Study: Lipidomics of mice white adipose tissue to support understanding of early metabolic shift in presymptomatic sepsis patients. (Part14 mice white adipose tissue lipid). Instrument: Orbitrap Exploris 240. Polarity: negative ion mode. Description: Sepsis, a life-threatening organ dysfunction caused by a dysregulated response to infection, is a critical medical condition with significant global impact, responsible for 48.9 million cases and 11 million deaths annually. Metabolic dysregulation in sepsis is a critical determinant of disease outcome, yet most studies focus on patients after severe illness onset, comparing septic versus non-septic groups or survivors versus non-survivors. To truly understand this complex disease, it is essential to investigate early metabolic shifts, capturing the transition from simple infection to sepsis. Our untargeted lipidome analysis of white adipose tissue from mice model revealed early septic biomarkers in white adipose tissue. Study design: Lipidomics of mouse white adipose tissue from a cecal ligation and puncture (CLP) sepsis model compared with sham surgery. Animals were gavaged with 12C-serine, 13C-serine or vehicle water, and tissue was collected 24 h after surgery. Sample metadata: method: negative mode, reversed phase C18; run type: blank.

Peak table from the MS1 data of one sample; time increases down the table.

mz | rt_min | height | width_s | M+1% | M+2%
700.020 | 3.46 | 2.7e5 | 5 | - | -
806.038 | 3.46 | 2.7e5 | 3 | - | -
1274.199 | 3.46 | 2.6e5 | 4 | - | -
762.075 | 3.46 | 2.5e5 | 4 | 61 | -
1226.269 | 3.46 | 2.5e5 | 3 | - | -
1116.212 | 3.46 | 2.3e5 | 3 | - | -
449.043 | 3.46 | 2.0e5 | 3 | - | -
772.973 | 3.46 | 2.0e5 | 7 | - | -
1313.169 | 3.46 | 1.6e5 | 3 | - | -
761.082 | 3.46 | 1.6e5 | 4 | - | -
227.494 | 3.46 | 1.5e5 | 4 | - | -
201.071 | 3.46 | 1.4e5 | 4 | - | -
986.290 | 3.46 | 1.4e5 | 5 | - | -
950.905 | 3.46 | 1.3e5 | 5 | - | -
774.044 | 3.46 | 1.2e5 | 5 | - | -
769.032 | 3.47 | 4.9e5 | 5 | 63 | 54
771.110 | 3.47 | 3.2e5 | 5 | 63 | 44
773.972 | 3.47 | 2.7e5 | 5 | 60 | 47
595.100 | 3.47 | 2.5e5 | 3 | - | -
696.149 | 3.47 | 2.4e5 | 4 | - | -
641.105 | 3.47 | 2.3e5 | 4 | - | -
539.092 | 3.47 | 1.7e5 | 4 | - | -
808.036 | 3.47 | 1.4e5 | 3 | - | -
929.982 | 3.47 | 1.2e5 | 5 | - | -
776.968 | 3.47 | 1.1e5 | 7 | - | -
814.012 | 3.48 | 3.4e5 | 5 | 65 | 101
760.079 | 3.48 | 1.9e5 | 7 | - | -
958.259 | 3.48 | 1.6e5 | 5 | - | -
957.262 | 3.48 | 1.4e5 | 5 | - | -
719.966 | 3.48 | 1.3e5 | 5 | - | -
937.334 | 3.48 | 1.0e5 | 5 | - | -
804.012 | 3.50 | 1.5e5 | 3 | 71 | -
670.028 | 3.50 | 1.0e5 | 13 | 54 | 63
797.961 | 3.52 | 9.8e5 | 3 | 50 | 42
795.964 | 3.52 | 8.4e5 | 3 | 63 | -
785.092 | 3.52 | 7.6e5 | 3 | 61 | 45
707.076 | 3.52 | 7.4e5 | 3 | 68 | 85
770.017 | 3.52 | 4.6e5 | 3 | 70 | 53
805.991 | 3.52 | 2.1e5 | 3 | 61 | 66
735.094 | 3.52 | 1.5e5 | 3 | 76 | -
229.874 | 3.52 | 1.5e5 | 14 | - | -
717.104 | 3.54 | 3.0e5 | 3 | 60 | 47
912.002 | 3.54 | 1.9e5 | 5 | 58 | 30
734.095 | 3.54 | 1.9e5 | 3 | - | -
910.003 | 3.54 | 1.8e5 | 5 | 62 | -
221.889 | 3.54 | 1.5e5 | 24 | - | -
492.109 | 3.54 | 1.2e5 | 13 | - | -
504.135 | 3.54 | 1.1e5 | 13 | 27 | -
207.837 | 3.55 | 4.9e5 | 13 | - | -
299.002 | 3.55 | 1.8e5 | 31 | - | -
231.917 | 3.55 | 1.4e5 | 13 | - | -
920.033 | 3.55 | 1.3e5 | 5 | 68 | 62
714.055 | 3.57 | 3.1e5 | 3 | 53 | 61
679.945 | 3.57 | 2.8e5 | 4 | 51 | -
706.024 | 3.57 | 1.5e5 | 4 | 43 | 45
695.130 | 3.57 | 1.4e5 | 4 | 59 | 37
489.111 | 3.57 | 1.2e5 | 3 | - | -
704.029 | 3.57 | 1.1e5 | 4 | - | -
693.969 | 3.58 | 5.6e5 | 4 | 38 | 20
710.031 | 3.58 | 3.9e5 | 4 | 54 | 41
744.050 | 3.58 | 3.8e5 | 7 | - | -
681.942 | 3.58 | 3.7e5 | 4 | 41 | 56
653.082 | 3.58 | 2.0e5 | 4 | - | -
703.994 | 3.58 | 1.9e5 | 4 | 33 | -
754.076 | 3.58 | 1.3e5 | 7 | - | -
724.083 | 3.58 | 1.2e5 | 3 | - | -
687.978 | 3.58 | 1.1e5 | 3 | 39 | -
749.984 | 3.58 | 1.0e5 | 4 | 67 | 95
217.865 | 3.59 | 2.3e5 | 13 | - | -
782.001 | 3.59 | 1.4e5 | 4 | 71 | 86
773.107 | 3.59 | 1.3e5 | 3 | 56 | 44
255.822 | 3.60 | 1.4e5 | 13 | - | -
619.978 | 3.61 | 2.1e5 | 3 | 43 | -
209.834 | 3.61 | 1.7e5 | 24 | - | -
593.119 | 3.61 | 1.4e5 | 8 | - | -
654.086 | 3.61 | 1.2e5 | 6 | - | -
621.111 | 3.62 | 1.1e6 | 4 | 46 | 28
630.007 | 3.62 | 1.0e6 | 4 | 49 | 93
640.036 | 3.62 | 8.8e5 | 4 | 48 | 60
634.002 | 3.62 | 3.4e5 | 3 | 31 | 16
621.976 | 3.62 | 2.4e5 | 4 | 40 | 44
650.064 | 3.62 | 2.3e5 | 4 | 53 | 31
205.840 | 3.63 | 5.0e5 | 13 | - | -
239.949 | 3.63 | 1.4e5 | 13 | - | -
221.842 | 3.64 | 4.0e5 | 13 | - | -
229.920 | 3.64 | 2.0e5 | 13 | - | -
804.013 | 3.64 | 1.7e5 | 5 | 64 | 81
261.892 | 3.64 | 1.7e5 | 13 | - | -
303.939 | 3.64 | 1.6e5 | 13 | - | -
219.892 | 3.64 | 1.5e5 | 13 | - | -
215.868 | 3.66 | 3.2e5 | 14 | - | -
257.819 | 3.66 | 1.6e5 | 13 | - | -
219.845 | 3.67 | 6.2e5 | 15 | - | -
416.074 | 3.67 | 1.2e5 | 11 | - | -
418.071 | 3.67 | 1.1e5 | 11 | 25 | 38
263.889 | 3.68 | 1.2e5 | 13 | - | -
869.051 | 3.71 | 4.5e5 | 8 | - | -
521.081 | 3.71 | 3.9e5 | 6 | - | -
831.044 | 3.71 | 3.8e5 | 12 | - | -
831.094 | 3.72 | 8.3e5 | 7 | - | -
